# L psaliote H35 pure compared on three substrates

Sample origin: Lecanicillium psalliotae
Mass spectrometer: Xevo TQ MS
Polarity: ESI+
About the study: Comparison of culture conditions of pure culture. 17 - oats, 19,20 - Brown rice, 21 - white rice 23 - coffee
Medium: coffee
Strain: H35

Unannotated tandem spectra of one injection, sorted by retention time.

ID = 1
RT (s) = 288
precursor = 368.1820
mz	rel. int.
257.1326	0.625
325.1245	0.744
325.1884	0.623
326.0963	0.679
326.1452	0.898
328.1237	0.609
329.1141	0.757
329.1679	1.000
350.1365	0.962
350.1788	0.752
351.1708	0.882
353.1471	0.650

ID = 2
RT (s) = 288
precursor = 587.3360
mz	rel. int.
107.0477	0.061
242.0768	0.107
373.2590	0.058
442.2158	0.057
448.1594	0.073
506.1500	0.058
526.3103	0.060
534.1675	0.069
546.1852	0.119
547.1954	0.059
548.1985	0.063
556.2576	0.078
561.2442	0.065
569.2220	0.070
569.2865	0.120
570.2306	0.094
570.2657	0.093
571.2382	0.069
572.2307	0.059
587.3423	1.000

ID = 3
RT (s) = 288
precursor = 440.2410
mz	rel. int.
371.1375	0.236
395.2354	0.208
399.1113	0.213
399.1711	0.509
400.1381	0.351
403.1394	0.209
421.2343	0.271
422.1509	0.232
422.2360	0.207
425.1321	0.268
425.1992	0.225
440.2383	1.000

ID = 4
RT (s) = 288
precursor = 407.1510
mz	rel. int.
81.0344	0.068
110.0592	0.073
362.1388	0.051
363.1837	0.089
364.1537	0.051
365.1157	0.071
365.1591	0.087
366.0613	0.049
366.1668	0.067
367.1087	0.074
367.1518	0.059
374.1371	0.058
377.1963	0.055
378.2113	0.069
381.2216	0.051
389.1409	0.095
389.2106	0.064
390.1657	0.092
391.1970	0.076
392.1456	0.062
407.1554	1.000

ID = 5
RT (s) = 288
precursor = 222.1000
mz	rel. int.
97.9690	1.000
98.9662	0.117
113.9661	0.111
141.9599	0.461
166.0532	0.107
166.0884	0.520
167.0869	0.153
169.0760	0.128
178.0772	0.123
179.0851	0.217
181.0530	0.145
181.0728	0.152
181.0983	0.121
182.0757	0.105
182.0980	0.170
183.0366	0.376
183.9327	0.152
184.0726	0.117
185.0380	0.109
195.0818	0.143
195.0960	0.174
195.1154	0.154
196.0826	0.144
197.0752	0.121
197.0941	0.164
204.0634	0.142
204.1056	0.208
204.1384	0.519

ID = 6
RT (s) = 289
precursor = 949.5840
mz	rel. int.
291.1782	0.713
293.1866	1.000
399.1617	0.771

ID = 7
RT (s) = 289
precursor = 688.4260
mz	rel. int.
199.0847	0.018
295.1647	0.016
413.1907	0.014
478.2994	0.013
542.2700	0.015
545.3684	0.014
571.2496	0.013
584.0976	0.016
591.3698	0.059
592.3744	0.013
615.2756	0.044
634.2825	0.013
645.2803	0.021
646.3781	0.015
650.2112	0.014
670.2997	0.014
671.3064	0.015
672.2665	0.029
673.2351	0.022
688.4252	1.000

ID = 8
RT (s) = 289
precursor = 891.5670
mz	rel. int.
86.0937	0.506
164.1108	0.354
207.1095	0.315
408.1817	0.458
431.2417	0.371
473.1872	0.333
477.2943	0.409
477.3140	0.321
498.3246	0.350
572.1865	0.324
576.3752	1.000
594.3865	0.460
665.4296	0.686
666.4070	0.717
666.4351	0.367
684.7441	0.413
700.2206	0.472
704.2616	0.414
720.2399	0.423
745.8878	0.519
746.4479	0.336
786.6747	0.333
830.2485	0.359
849.2830	0.390
872.3463	0.411
874.3070	0.344
875.3418	0.441
889.4428	0.317

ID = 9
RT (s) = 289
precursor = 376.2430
mz	rel. int.
292.1448	0.465
297.1198	0.476
333.1485	0.439
333.1713	0.485
335.1635	0.890
336.1223	0.826
337.1041	0.437
337.1766	0.455
346.1497	0.492
349.2100	1.000
359.0948	0.482
359.1219	0.581
360.1251	0.622
361.1202	0.523
361.1527	0.479
361.1812	0.533
362.0959	0.442

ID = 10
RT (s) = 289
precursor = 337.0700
mz	rel. int.
254.0833	0.085
257.1018	0.068
281.1130	0.067
293.1152	0.088
293.1643	0.072
294.0895	0.080
295.0967	1.000
296.0967	0.280
296.1287	0.083
297.0984	0.097
308.1292	0.074
309.1152	0.100
320.1310	0.162
321.1121	0.116
322.1532	0.095

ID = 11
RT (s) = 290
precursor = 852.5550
mz	rel. int.
70.0665	0.118
86.0963	0.618
136.0698	0.076
166.1225	0.067
274.1575	0.074
297.2212	0.094
325.2109	1.000
330.1330	0.102
391.0655	0.062
401.1033	0.073
438.1905	0.078
438.2996	0.525
439.3055	0.099
484.2004	0.086
551.3757	0.102
552.3771	0.090
579.1075	0.062
594.1058	0.072
603.7382	0.073
629.7980	0.075
647.2849	0.062
691.2639	0.073
717.5102	0.064
808.2761	0.075
821.3303	0.066
822.3045	0.068
834.4769	0.072
836.3055	0.070

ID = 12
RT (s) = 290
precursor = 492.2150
mz	rel. int.
137.0605	0.110
244.1812	0.120
266.1351	0.150
334.1964	0.120
367.1932	0.138
379.2222	1.000
380.2310	0.160
410.1339	0.126
412.1631	0.164
413.1591	0.122
413.1800	0.123
414.1733	0.187
440.7310	0.276
451.2236	0.139
452.1476	0.125
460.1911	0.152
467.2462	0.172
473.2111	0.120
473.2895	0.132
474.1716	0.186
475.2002	0.179
475.2618	0.125
476.3161	0.138

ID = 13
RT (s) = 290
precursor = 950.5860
mz	rel. int.
155.0805	0.667
190.0802	0.726
235.1442	0.480
242.1639	0.359
293.2108	0.378
315.1270	0.376
320.1595	1.000
348.2274	0.421
377.1825	0.980
403.2089	0.387
421.2548	0.362
422.2635	0.329
466.1981	0.415
497.7569	0.356
584.2911	0.350
599.1929	0.376
625.2580	0.339
632.1502	0.384
650.6417	0.429
651.2580	0.452
711.9846	0.356
721.2516	0.417
761.3111	0.438
833.2244	0.401
853.4132	0.441
863.2607	0.336
905.4709	0.457
932.4896	0.437

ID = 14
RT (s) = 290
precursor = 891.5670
mz	rel. int.
130.0638	0.260
182.1169	0.671
274.9672	0.262
295.2075	0.465
296.2067	0.279
299.0973	0.277
342.1873	0.363
464.1847	0.286
480.3161	0.279
488.2376	0.309
496.0075	0.449
498.3268	0.318
576.3351	0.305
576.3746	0.517
594.3670	0.299
597.3828	0.427
665.4229	1.000
666.4237	0.286
689.4197	0.288
700.7343	0.269
745.4223	0.403
746.4572	0.284
832.4057	0.327
873.3206	0.301
874.3608	0.320
874.4553	0.369
875.3257	0.282
889.9527	0.271

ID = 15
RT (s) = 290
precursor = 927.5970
mz	rel. int.
86.0941	0.676
136.0818	0.203
155.0804	0.268
177.1008	0.226
223.1093	0.249
235.0848	0.192
274.1348	0.221
297.2169	0.273
325.2073	0.820
377.1817	1.000
378.1785	0.253
378.1926	0.201
415.2333	0.196
420.2231	0.303
438.2920	0.410
477.1116	0.187
492.2526	0.206
529.1708	0.192
551.3658	0.284
551.3885	0.302
575.3137	0.189
624.2142	0.208
684.2772	0.223
741.3384	0.196
769.4536	0.218
812.5931	0.218
910.4894	0.233
925.5099	0.220

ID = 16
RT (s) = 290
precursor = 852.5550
mz	rel. int.
86.0979	0.557
120.0819	0.334
155.0811	0.196
196.1344	0.230
223.1875	0.196
246.0743	0.247
254.0968	0.265
325.2083	1.000
326.2119	0.194
360.1595	0.238
387.2355	0.241
422.2877	0.256
422.3104	0.263
438.3012	0.711
457.1482	0.199
481.3270	0.277
503.6907	0.200
529.2176	0.212
551.3823	0.345
560.5698	0.207
570.8246	0.213
588.3088	0.196
654.2989	0.216
761.3807	0.196
810.3384	0.247
825.3627	0.208
834.3204	0.216
836.3307	0.239

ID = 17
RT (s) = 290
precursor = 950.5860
mz	rel. int.
86.0973	0.248
155.0806	0.285
235.1430	0.602
275.1832	0.176
293.1826	0.199
293.9715	0.182
302.1394	0.182
320.1586	0.200
348.2071	0.183
348.2288	0.972
377.1681	0.282
377.1917	0.634
406.2875	0.195
460.1685	0.204
461.3076	1.000
462.3145	0.193
477.1739	0.187
557.6595	0.159
572.2921	0.162
638.3535	0.188
678.3731	0.173
688.7747	0.178
768.7239	0.171
837.9838	0.160
905.4603	0.245
931.3228	0.176
932.5369	0.168
950.5996	0.293

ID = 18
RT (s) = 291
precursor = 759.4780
mz	rel. int.
86.0977	0.288
124.9977	0.104
184.0737	1.000
185.0747	0.153
229.1485	0.125
252.0766	0.094
371.1065	0.087
374.1652	0.089
482.2230	0.090
489.1167	0.091
690.3458	0.103
717.3704	0.110
731.3596	0.125
734.3659	0.094
741.2667	0.088
741.3134	0.113
742.2794	0.090
743.3022	0.198
744.3421	0.262

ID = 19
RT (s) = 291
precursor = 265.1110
mz	rel. int.
157.0988	0.134
173.0971	0.136
181.1040	0.108
183.0815	0.091
184.0810	0.127
185.0954	0.113
195.1182	0.185
197.0963	0.165
209.0939	0.255
210.0956	0.164
223.1117	1.000
224.1114	0.342
235.0917	0.089
237.0885	0.117
237.1256	0.568
238.0841	0.101
238.1278	0.162
239.1140	0.098
239.1433	0.088
247.0976	0.120
249.0957	0.093

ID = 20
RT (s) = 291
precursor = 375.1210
mz	rel. int.
295.1119	0.369
319.0959	0.369
331.1344	0.440
333.1122	0.661
333.1437	0.629
334.1410	0.576
335.1183	0.571
335.1440	0.403
335.1675	0.469
336.1219	0.386
347.1369	0.555
348.1028	0.471
348.1481	0.421
349.2060	0.364
357.1476	0.505
358.1429	0.588
359.1230	0.670
360.1101	0.421
360.1333	1.000
361.1284	0.872

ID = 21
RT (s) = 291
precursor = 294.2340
mz	rel. int.
145.0663	0.403
146.0714	0.213
226.0912	0.459
235.1110	0.261
248.1731	0.536
251.1127	0.289
252.1052	0.216
253.1001	0.258
253.1204	0.249
255.1129	0.380
256.0867	0.200
265.0869	0.235
266.0944	0.262
266.1166	0.201
268.1385	0.215
277.1584	1.000
278.0577	0.218
278.1603	0.373
279.1019	0.326
279.1693	0.439
280.0997	0.241
291.0443	0.208

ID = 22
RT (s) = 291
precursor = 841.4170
mz	rel. int.
86.0947	0.515
130.0664	0.461
149.1352	0.489
167.0867	0.761
263.2172	0.477
325.1847	0.473
350.1787	0.418
369.0861	0.620
430.1563	0.513
438.3039	0.718
440.2389	0.468
463.2434	0.566
494.2270	0.434
524.1248	0.573
560.2651	0.611
567.7711	0.449
567.7926	0.517
641.3264	0.442
748.2874	0.418
761.3661	0.534
809.3627	0.444
810.3790	0.524
811.3514	0.474
820.3880	0.477
822.3205	0.673
824.3625	0.724
841.4128	1.000

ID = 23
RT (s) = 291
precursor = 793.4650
mz	rel. int.
646.3779	1.000
647.3812	0.334

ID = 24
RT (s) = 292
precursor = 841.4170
mz	rel. int.
86.0961	0.550
130.0688	0.259
159.0903	0.192
170.0656	0.172
247.1123	0.213
371.0984	0.179
404.1396	0.183
484.1839	0.192
519.1379	0.193
545.2675	0.198
572.0372	0.213
599.1932	0.216
607.3054	0.294
657.5797	0.288
665.1914	0.176
673.2985	0.251
719.3509	0.193
748.3656	0.436
761.3276	0.294
780.4227	0.195
797.3631	0.170
808.3825	0.180
810.3278	0.190
810.4155	0.241
823.3482	0.375
824.2227	0.203
824.3514	0.178
841.4116	1.000

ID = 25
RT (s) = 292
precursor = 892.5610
mz	rel. int.
745.4479	1.000
746.4486	0.303

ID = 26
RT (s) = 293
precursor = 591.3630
mz	rel. int.
243.1997	0.045
253.1913	0.123
365.2073	0.053
432.2803	0.137
460.2806	0.067
478.2890	1.000
479.2917	0.219
480.2964	0.060
549.2618	0.047
565.3113	0.049
573.2344	0.066
573.2991	0.065
575.3441	0.066
576.2390	0.046
576.3645	0.082

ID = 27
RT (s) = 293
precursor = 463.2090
mz	rel. int.
86.0966	0.122
120.0818	0.422
335.1663	0.147
357.6820	0.105
366.1946	0.362
366.6967	0.120
367.1937	1.000
367.6936	0.311
368.1889	0.418
368.6963	0.153
375.0988	0.127
441.2322	0.143

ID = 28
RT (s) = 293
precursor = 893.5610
mz	rel. int.
545.3610	0.082
745.4454	1.000
746.4502	0.295
891.5281	0.264

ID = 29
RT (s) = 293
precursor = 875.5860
mz	rel. int.
70.0635	0.100
184.0966	0.099
235.1479	0.481
349.2246	0.109
363.4274	0.086
457.1812	0.088
461.3021	0.148
489.1814	0.099
490.6807	0.085
492.2448	0.130
574.4030	0.088
575.0680	0.085
606.3326	0.096
698.7582	0.099
711.7156	0.086
722.2727	0.092
729.4734	1.000
730.4792	0.434
731.4603	0.104
764.3230	0.104
797.3422	0.084
810.3198	0.120
833.4307	0.107
835.3687	0.102
857.3123	0.207
857.5200	0.084
858.3813	0.182
858.5460	0.180

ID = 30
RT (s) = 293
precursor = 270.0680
mz	rel. int.
145.0984	0.315
186.0892	0.288
189.1175	0.334
201.0672	0.346
201.0905	0.290
213.0816	0.324
213.1085	0.380
225.0888	0.287
226.0923	0.339
227.0923	0.439
228.0684	0.522
228.1054	0.535
229.0896	0.301
229.1320	0.300
238.0941	0.312
242.1188	0.378
243.1044	0.289
251.1094	0.289
252.0618	0.305
253.0865	0.590
253.1971	0.373
254.1136	0.286
255.0934	0.365
270.0702	1.000

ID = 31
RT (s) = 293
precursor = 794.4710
mz	rel. int.
86.0961	1.000
120.0824	0.536
440.2292	0.391
445.2162	0.410
462.7032	0.474
469.7230	0.364
491.1425	0.624
493.7226	0.383
565.2079	0.383
600.1589	0.376
608.2849	0.396
633.2941	0.435
639.1834	0.381
646.3749	0.866
701.3506	0.521
732.3922	0.420
752.2974	0.395
753.2448	0.504
754.2775	0.371
758.4507	0.383
765.2972	0.925
775.3347	0.392
776.3198	0.559
776.3807	0.476
777.3410	0.619
777.4148	0.362
779.3693	0.516

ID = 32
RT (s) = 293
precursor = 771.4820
mz	rel. int.
263.2102	0.253
271.1441	1.000
299.1409	0.268
307.0753	0.195
319.1927	0.205
320.1595	0.670
321.1674	0.213
353.1457	0.195
387.1942	0.186
422.1329	0.218
452.1730	0.180
491.2857	0.291
508.0723	0.231
547.1609	0.187
606.2132	0.189
626.2478	0.196
660.3187	0.288
676.7454	0.243
726.3394	0.211
728.4079	0.187
729.3448	0.182
731.2972	0.191
750.3531	0.190
754.4540	0.215
755.3250	0.499
756.2499	0.194

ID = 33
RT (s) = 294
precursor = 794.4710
mz	rel. int.
86.0966	0.626
136.0745	1.000
299.1588	0.494
374.1861	0.491
444.1954	0.642
471.2041	0.476
475.3008	0.702
482.7558	0.464
484.2497	0.425
487.7529	0.558
547.7532	0.443
584.2504	0.652
592.2752	0.533
638.2161	0.487
649.3328	0.759
663.3824	0.712
666.2896	0.452
746.2920	0.699
752.3362	0.433
776.3055	0.641
776.3502	0.443
776.4467	0.473
777.2588	0.620
777.4008	0.437
778.3752	0.553
778.4209	0.565
779.3841	0.585
779.6038	0.437

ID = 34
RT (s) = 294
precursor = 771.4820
mz	rel. int.
234.0660	0.210
271.1451	1.000
283.1043	0.167
300.1461	0.166
319.1431	0.235
344.6947	0.210
357.1913	0.263
399.2321	0.170
449.2872	0.230
460.2182	0.188
476.1261	0.160
487.7032	0.182
517.6582	0.180
546.7789	0.218
579.2917	0.183
590.3541	0.229
616.2495	0.240
644.2446	0.194
658.3120	0.165
678.2476	0.173
684.1569	0.217
693.2864	0.217
694.4321	0.157
726.3730	0.158
727.2636	0.183
752.3048	0.167
755.3004	0.157
755.3378	0.269

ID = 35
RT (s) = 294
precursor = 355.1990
mz	rel. int.
159.0917	0.148
161.1061	0.287
187.1230	0.248
213.1377	0.150
237.1308	0.165
293.1539	0.479
309.2314	1.000
310.2353	0.161
311.1645	0.368
311.2470	0.204
337.2177	0.171
337.2391	0.155
337.6804	0.148

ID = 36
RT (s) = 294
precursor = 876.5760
mz	rel. int.
728.4796	0.117
729.4730	1.000
730.4756	0.370

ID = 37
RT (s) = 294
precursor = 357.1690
mz	rel. int.
275.1454	0.381
293.1552	1.000
297.1036	0.501
303.1001	0.347
310.2354	0.398
311.1638	0.573
315.0904	0.358
317.0961	0.355
318.1153	0.430
331.1922	0.443
331.2078	0.356
338.2129	0.369
338.2399	0.336
340.1498	0.458
342.1124	0.331

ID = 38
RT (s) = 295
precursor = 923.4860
mz	rel. int.
466.2231	0.651
494.2132	0.305
577.3082	0.263
579.3048	0.301
607.3018	0.632
704.3442	1.000
705.3438	0.402
719.3783	0.673
720.3809	0.177
721.3417	0.468
722.3463	0.260
723.3539	0.254
731.3790	0.219
733.3814	0.439
739.3057	0.174
761.3821	0.483
793.3905	0.264
824.4029	0.431
825.4067	0.245
826.4108	0.240
836.4066	0.316
837.3994	0.176
852.3961	0.895
853.4032	0.517
879.4516	0.529
880.3917	0.919
881.3917	0.401
906.4434	0.355

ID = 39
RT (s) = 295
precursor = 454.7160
mz	rel. int.
120.0804	0.136
343.6959	0.048
352.6986	0.274
353.1990	0.147
371.1154	0.044
373.1317	0.115
374.1396	0.036
381.2096	1.000
381.7110	0.529
382.2124	0.124
382.7210	0.038
383.2041	0.038
414.1290	0.043
415.1726	0.039

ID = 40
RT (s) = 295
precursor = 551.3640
mz	rel. int.
86.0972	1.000
273.1166	0.035
297.2156	0.087
325.2090	0.373
326.2157	0.058
438.2958	0.080
471.1549	0.037
512.2385	0.053
521.1386	0.035
521.2145	0.033
533.2147	0.041
534.1921	0.042
534.2811	0.034
534.3427	0.039
536.2347	0.035
551.3604	0.082

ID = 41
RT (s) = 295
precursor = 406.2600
mz	rel. int.
126.0551	1.000
179.1183	0.925
349.1615	0.957
365.1634	0.765
366.0736	0.720
368.1060	0.610
377.2663	0.635
388.1180	0.743
388.1547	0.912
389.1446	0.671
389.1809	0.715
390.1471	0.622
390.1765	0.725
391.1209	0.624

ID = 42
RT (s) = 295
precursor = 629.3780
mz	rel. int.
86.0998	0.043
171.1142	0.033
295.1666	0.056
309.1877	0.032
406.2265	0.035
460.2568	0.033
469.1646	0.047
469.2303	0.043
483.1550	0.038
484.2779	0.034
487.1690	0.034
549.1859	0.033
557.2281	0.037
562.2693	0.033
568.2390	0.033
569.3436	0.033
588.2047	0.038
599.2919	0.038
600.2855	0.052
610.3478	0.056
611.2627	0.037
611.3667	0.042
612.2534	0.054
613.2169	0.040
614.2769	0.051
614.3280	0.036
629.3843	1.000

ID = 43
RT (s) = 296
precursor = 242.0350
mz	rel. int.
163.1199	0.330
172.0767	0.416
196.0721	0.258
199.1222	0.303
200.0689	0.583
203.0665	0.214
214.0848	1.000
214.1067	0.201
215.0883	0.192
224.0711	0.341

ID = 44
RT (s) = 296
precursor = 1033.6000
mz	rel. int.
1031.5360	1.000

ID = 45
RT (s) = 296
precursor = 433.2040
mz	rel. int.
137.0581	0.528
274.1743	0.262
283.1329	0.311
351.1109	0.348
386.1727	0.256
392.1490	0.395
394.1429	0.268
404.1890	0.265
414.2144	0.450
415.1639	0.417
415.2002	0.247
415.2276	0.348
416.3347	0.283
417.2017	1.000
418.2056	0.409

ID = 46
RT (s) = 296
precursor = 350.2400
mz	rel. int.
199.0712	0.272
242.1539	1.000
270.1155	0.343
272.0908	0.203
293.0834	0.174
306.1487	0.207
307.1407	0.222
308.1247	0.413
321.1104	0.211
321.1466	0.252
331.1406	0.274
332.1576	0.175
333.1157	0.180
333.1552	0.227
334.1369	0.300
334.2128	0.255
350.2390	0.550

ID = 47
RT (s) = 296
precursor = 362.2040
mz	rel. int.
247.1408	0.246
282.0509	0.218
282.0943	0.203
282.1142	0.218
294.1061	0.246
318.1049	0.208
319.1221	0.242
320.0851	0.237
321.1151	0.199
322.1153	0.364
324.1198	1.000
333.1135	0.264
334.1477	0.253
345.1113	0.256
346.1474	0.247
347.1232	0.291
347.1420	0.222

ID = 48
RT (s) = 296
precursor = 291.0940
mz	rel. int.
161.0601	0.256
197.0595	0.223
199.0731	0.277
205.1000	0.169
209.0901	0.176
223.0867	0.235
237.0868	0.172
245.1296	0.408
247.1061	0.207
247.1419	0.193
249.0778	0.195
249.0989	0.496
249.1345	0.245
250.0829	0.167
250.0973	0.501
250.1237	0.209
251.1109	0.303
263.1101	0.499
263.1422	0.484
263.1693	0.185
264.1061	0.210
264.1426	0.171
273.1287	0.203
274.1347	0.185
275.1002	0.178
276.1025	0.200
277.0864	0.168
291.0976	1.000

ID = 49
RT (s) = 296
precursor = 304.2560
mz	rel. int.
91.0543	0.182
172.8628	0.093
180.1394	1.000
212.2372	0.874
213.2397	0.191
237.1638	0.086
263.0918	0.084
263.1111	0.083
264.0570	0.089
265.0770	0.105
277.1320	0.081
278.1282	0.081
279.1082	0.112
279.1444	0.123
286.0844	0.101
288.1010	0.083
289.1222	0.104
290.1152	0.089

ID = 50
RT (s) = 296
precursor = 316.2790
mz	rel. int.
172.8640	0.475
245.1297	0.471
271.2116	0.571
274.0983	0.438
275.1442	0.537
276.2488	0.394
276.9631	0.432
277.1057	0.470
279.0959	1.000
287.1840	0.642
290.1174	0.529
300.0920	0.422
301.1303	0.529
303.1138	0.465

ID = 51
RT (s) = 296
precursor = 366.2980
mz	rel. int.
151.0703	0.357
175.0758	0.453
323.1331	0.441
324.1156	1.000
324.1351	0.439
325.1184	0.455
327.0997	0.656
336.1282	0.354
347.1326	0.439
348.1246	0.537
349.1458	0.348
